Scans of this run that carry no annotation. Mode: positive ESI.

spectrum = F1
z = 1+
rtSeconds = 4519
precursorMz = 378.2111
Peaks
mz:97.0449; i:219,
mz:99.0488; i:187,
mz:101.1353; i:121,
mz:113.0687; i:143,
mz:123.1066; i:103,
mz:141.1073; i:121,
mz:248.1365; i:182,
mz:315.2221; i:131,
mz:318.3017; i:230,
mz:320.2599; i:166,
mz:343.2254; i:97,
mz:359.3878; i:147,
mz:360.2833; i:999,
mz:361.1810; i:399

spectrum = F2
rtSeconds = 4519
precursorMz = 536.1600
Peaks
mz:100.1121; i:142,
mz:149.0447; i:458,
mz:167.0551; i:104,
mz:221.0839; i:98,
mz:223.0632; i:92,
mz:281.0509; i:722,
mz:299.0616; i:999,
mz:320.9190; i:82,
mz:341.0174; i:99,
mz:344.9759; i:141,
mz:359.0282; i:150,
mz:415.0364; i:582,
mz:417.8566; i:291,
mz:476.8700; i:502

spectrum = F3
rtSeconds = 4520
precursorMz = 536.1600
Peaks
mz:280.9996; i:220,
mz:476.6951; i:37,
mz:503.0621; i:366,
mz:517.5637; i:53,
mz:519.0518; i:999

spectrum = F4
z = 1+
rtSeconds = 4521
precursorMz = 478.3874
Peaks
mz:379.3531; i:25,
mz:415.3711; i:34,
mz:418.4275; i:47,
mz:420.2920; i:25,
mz:432.4466; i:31,
mz:433.3430; i:999,
mz:434.3542; i:24,
mz:460.4202; i:257,
mz:461.2861; i:88

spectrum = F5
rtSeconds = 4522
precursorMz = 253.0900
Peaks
mz:100.1123; i:61,
mz:108.9266; i:420,
mz:116.9680; i:41,
mz:123.0806; i:32,
mz:126.9372; i:118,
mz:132.9630; i:143,
mz:149.1326; i:23,
mz:150.9734; i:49,
mz:168.9840; i:999,
mz:195.0357; i:35,
mz:211.0308; i:184,
mz:211.1533; i:24,
mz:217.1582; i:30,
mz:235.1668; i:36

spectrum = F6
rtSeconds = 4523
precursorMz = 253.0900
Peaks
mz:123.0964; i:42,
mz:150.9544; i:38,
mz:168.9493; i:70,
mz:177.1709; i:28,
mz:179.1356; i:26,
mz:193.0060; i:174,
mz:195.0072; i:116,
mz:197.1271; i:38,
mz:207.2174; i:59,
mz:210.9627; i:999,
mz:217.1711; i:105,
mz:225.2031; i:35,
mz:235.2390; i:575,
mz:236.2941; i:49

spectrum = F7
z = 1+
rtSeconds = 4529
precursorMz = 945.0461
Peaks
mz:309.2993; i:70,
mz:774.6348; i:72,
mz:824.9716; i:81,
mz:828.8269; i:72,
mz:844.7352; i:91,
mz:857.2233; i:223,
mz:866.5934; i:76,
mz:885.0867; i:111,
mz:900.0336; i:72,
mz:901.8915; i:91,
mz:910.1924; i:108,
mz:927.0034; i:999,
mz:927.9635; i:492,
mz:936.8029; i:78

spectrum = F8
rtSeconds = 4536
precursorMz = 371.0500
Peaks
mz:128.9890; i:70,
mz:146.9993; i:74,
mz:194.9935; i:82,
mz:241.0733; i:75,
mz:259.1548; i:263,
mz:294.9629; i:43,
mz:311.0804; i:44,
mz:328.9393; i:407,
mz:352.2964; i:58,
mz:353.1606; i:162,
mz:355.0496; i:999,
mz:355.8261; i:32

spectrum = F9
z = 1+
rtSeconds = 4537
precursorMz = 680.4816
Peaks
mz:563.5403; i:41,
mz:568.4324; i:50,
mz:581.4445; i:38,
mz:606.5062; i:67,
mz:608.3972; i:53,
mz:617.7114; i:65,
mz:620.5552; i:53,
mz:623.4474; i:30,
mz:624.4774; i:366,
mz:635.5035; i:42,
mz:644.6973; i:27,
mz:645.4932; i:54,
mz:662.5526; i:999,
mz:663.5771; i:268

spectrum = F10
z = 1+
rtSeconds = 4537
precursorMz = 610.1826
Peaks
mz:100.1122; i:153,
mz:149.0448; i:489,
mz:167.0553; i:110,
mz:221.0841; i:569,
mz:239.0946; i:278,
mz:266.9989; i:153,
mz:281.0513; i:332,
mz:283.2631; i:121,
mz:285.0096; i:981,
mz:299.0617; i:441,
mz:344.9760; i:128,
mz:355.0697; i:999,
mz:400.9846; i:245,
mz:418.9945; i:154

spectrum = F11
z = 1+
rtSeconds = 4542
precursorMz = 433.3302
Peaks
mz:85.0867; i:309,
mz:99.0772; i:152,
mz:127.0435; i:582,
mz:141.0653; i:649,
mz:148.9639; i:185,
mz:210.9368; i:51,
mz:275.0573; i:999,
mz:289.0575; i:985,
mz:293.1285; i:272,
mz:307.1403; i:292,
mz:320.9005; i:367,
mz:322.8648; i:269,
mz:415.4375; i:174,
mz:416.2794; i:63

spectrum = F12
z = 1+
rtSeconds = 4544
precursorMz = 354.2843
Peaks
mz:103.0875; i:999,
mz:175.0735; i:680,
mz:336.3908; i:72,
mz:337.2597; i:288

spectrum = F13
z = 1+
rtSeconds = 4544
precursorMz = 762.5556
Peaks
mz:100.1122; i:999,
mz:184.0732; i:647,
mz:185.0767; i:20,
mz:495.2650; i:68,
mz:551.3277; i:148,
mz:607.3908; i:107,
mz:663.4539; i:31

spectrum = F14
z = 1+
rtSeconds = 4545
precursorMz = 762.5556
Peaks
mz:183.9924; i:126,
mz:607.5612; i:90,
mz:663.4950; i:999,
mz:664.2096; i:65,
mz:744.6298; i:141,
mz:745.8503; i:57

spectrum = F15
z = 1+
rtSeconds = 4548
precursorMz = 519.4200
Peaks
mz:389.3346; i:88,
mz:420.3285; i:69,
mz:443.3725; i:63,
mz:459.3871; i:106,
mz:460.7820; i:94,
mz:461.5038; i:140,
mz:473.4551; i:77,
mz:483.4172; i:115,
mz:484.4620; i:61,
mz:500.5027; i:96,
mz:501.4699; i:999,
mz:502.3713; i:231,
mz:503.2791; i:75,
mz:510.0718; i:60

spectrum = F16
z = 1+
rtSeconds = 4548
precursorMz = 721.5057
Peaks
mz:100.1120; i:229,
mz:123.9569; i:55,
mz:184.0730; i:999,
mz:185.0762; i:136,
mz:233.0797; i:55,
mz:549.3135; i:101,
mz:703.5221; i:75

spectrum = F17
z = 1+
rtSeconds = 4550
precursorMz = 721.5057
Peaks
mz:184.1057; i:251,
mz:515.5535; i:111,
mz:551.5126; i:135,
mz:575.6237; i:137,
mz:645.7440; i:154,
mz:647.6470; i:114,
mz:658.6636; i:95,
mz:661.4847; i:474,
mz:663.5200; i:88,
mz:676.7489; i:110,
mz:691.6018; i:96,
mz:702.8619; i:230,
mz:703.6655; i:999,
mz:704.6897; i:280

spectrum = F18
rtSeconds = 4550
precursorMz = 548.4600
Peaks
mz:95.0861; i:22,
mz:97.1015; i:34,
mz:99.0809; i:23,
mz:100.1121; i:999,
mz:101.1154; i:115,
mz:109.1007; i:26,
mz:113.0601; i:24,
mz:115.0748; i:30,
mz:121.1001; i:22,
mz:123.0807; i:37,
mz:251.9478; i:22,
mz:306.1397; i:40,
mz:369.8324; i:22,
mz:410.6718; i:24

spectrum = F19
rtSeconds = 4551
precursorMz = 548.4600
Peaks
mz:305.1907; i:95,
mz:306.1801; i:111,
mz:418.3727; i:160,
mz:448.4348; i:128,
mz:449.3746; i:607,
mz:460.5255; i:108,
mz:475.3494; i:96,
mz:485.3859; i:94,
mz:488.3517; i:157,
mz:490.5205; i:87,
mz:503.5875; i:120,
mz:512.5927; i:135,
mz:530.4170; i:999,
mz:531.4321; i:543

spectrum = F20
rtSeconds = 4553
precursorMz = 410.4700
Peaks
mz:100.1101; i:197,
mz:123.0253; i:81,
mz:216.9770; i:98,
mz:311.0984; i:78,
mz:336.2868; i:53,
mz:350.3636; i:162,
mz:351.3044; i:65,
mz:364.3217; i:50,
mz:365.2928; i:98,
mz:369.1672; i:90,
mz:374.2734; i:162,
mz:375.3113; i:115,
mz:392.3059; i:999,
mz:393.2838; i:276

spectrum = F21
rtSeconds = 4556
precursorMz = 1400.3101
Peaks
mz:416.4750; i:220,
mz:434.3900; i:369,
mz:645.7850; i:193,
mz:780.7090; i:184,
mz:1046.8490; i:252,
mz:1288.3829; i:174,
mz:1302.5723; i:290,
mz:1342.6946; i:206,
mz:1344.5653; i:310,
mz:1349.8224; i:175,
mz:1372.5845; i:173,
mz:1382.5475; i:649,
mz:1383.3712; i:999,
mz:1391.5396; i:205

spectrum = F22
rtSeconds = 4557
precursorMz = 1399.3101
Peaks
mz:403.4255; i:122,
mz:463.5355; i:167,
mz:483.5041; i:135,
mz:501.6770; i:172,
mz:509.6630; i:143,
mz:619.6401; i:115,
mz:833.5724; i:100,
mz:928.2175; i:179,
mz:1096.3490; i:132,
mz:1143.3770; i:167,
mz:1212.4801; i:106,
mz:1258.5840; i:127,
mz:1300.4404; i:123,
mz:1382.1165; i:999

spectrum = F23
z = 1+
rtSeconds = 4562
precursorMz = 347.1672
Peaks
mz:109.1407; i:80,
mz:123.1167; i:93,
mz:168.1591; i:72,
mz:235.1169; i:95,
mz:237.1385; i:282,
mz:271.0244; i:75,
mz:287.1691; i:221,
mz:289.1401; i:177,
mz:301.1896; i:122,
mz:304.0903; i:80,
mz:305.1595; i:106,
mz:311.2417; i:147,
mz:329.1880; i:999,
mz:330.2072; i:386

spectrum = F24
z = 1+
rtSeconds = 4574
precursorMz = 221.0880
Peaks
mz:90.9524; i:35,
mz:102.9525; i:57,
mz:104.9681; i:119,
mz:116.9681; i:85,
mz:118.9837; i:999,
mz:132.9993; i:57,
mz:136.9942; i:22,
mz:161.0305; i:485,
mz:179.0411; i:192,
mz:221.0874; i:682

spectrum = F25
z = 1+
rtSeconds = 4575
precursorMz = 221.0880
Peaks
mz:119.1298; i:99,
mz:123.0710; i:90,
mz:138.9845; i:65,
mz:146.9977; i:46,
mz:149.0413; i:53,
mz:160.9996; i:376,
mz:163.1739; i:197,
mz:165.1287; i:138,
mz:175.1603; i:192,
mz:177.1210; i:70,
mz:179.1213; i:177,
mz:193.1594; i:216,
mz:203.1589; i:999,
mz:204.0260; i:160

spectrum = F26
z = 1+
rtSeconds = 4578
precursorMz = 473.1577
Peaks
mz:100.1121; i:49,
mz:103.0754; i:51,
mz:116.9680; i:217,
mz:195.0359; i:999,
mz:237.0828; i:456,
mz:361.1568; i:43,
mz:417.2195; i:81

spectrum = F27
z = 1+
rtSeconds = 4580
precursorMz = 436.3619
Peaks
mz:100.0970; i:871,
mz:322.9503; i:34,
mz:324.0157; i:35,
mz:324.9071; i:52,
mz:337.1106; i:53,
mz:391.2335; i:999,
mz:392.1280; i:31,
mz:394.1957; i:23,
mz:400.3386; i:37,
mz:401.2932; i:26,
mz:418.3206; i:225,
mz:419.2303; i:93

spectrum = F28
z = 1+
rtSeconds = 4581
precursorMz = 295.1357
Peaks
mz:123.0736; i:75,
mz:137.1590; i:66,
mz:149.0540; i:63,
mz:177.1433; i:49,
mz:183.1598; i:48,
mz:207.0250; i:164,
mz:234.9671; i:171,
mz:237.0713; i:500,
mz:249.2653; i:61,
mz:253.1241; i:69,
mz:259.1600; i:176,
mz:267.1563; i:51,
mz:277.1361; i:999,
mz:278.1715; i:95

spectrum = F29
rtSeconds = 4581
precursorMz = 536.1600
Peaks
mz:100.1122; i:148,
mz:149.0449; i:658,
mz:167.0553; i:147,
mz:221.0842; i:140,
mz:281.0512; i:856,
mz:299.0619; i:999,
mz:320.9194; i:120,
mz:341.0181; i:104,
mz:344.9762; i:306,
mz:358.8440; i:131,
mz:359.0279; i:139,
mz:415.0367; i:363,
mz:417.8572; i:460,
mz:476.8704; i:218

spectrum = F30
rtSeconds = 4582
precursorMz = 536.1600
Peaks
mz:281.0150; i:212,
mz:476.9588; i:31,
mz:478.0853; i:22,
mz:503.1246; i:304,
mz:517.5144; i:51,
mz:519.0717; i:999,
mz:519.7949; i:28

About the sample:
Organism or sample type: Mus musculus
Mass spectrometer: LTQ Orbitrap Velos
Preparation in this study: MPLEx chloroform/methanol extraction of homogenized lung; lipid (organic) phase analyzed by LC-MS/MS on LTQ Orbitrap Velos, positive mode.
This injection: time: 1 days; method: lipidomics LC-MS/MS positive mode, LTQ Orbitrap Velos; material: lung
Dataset: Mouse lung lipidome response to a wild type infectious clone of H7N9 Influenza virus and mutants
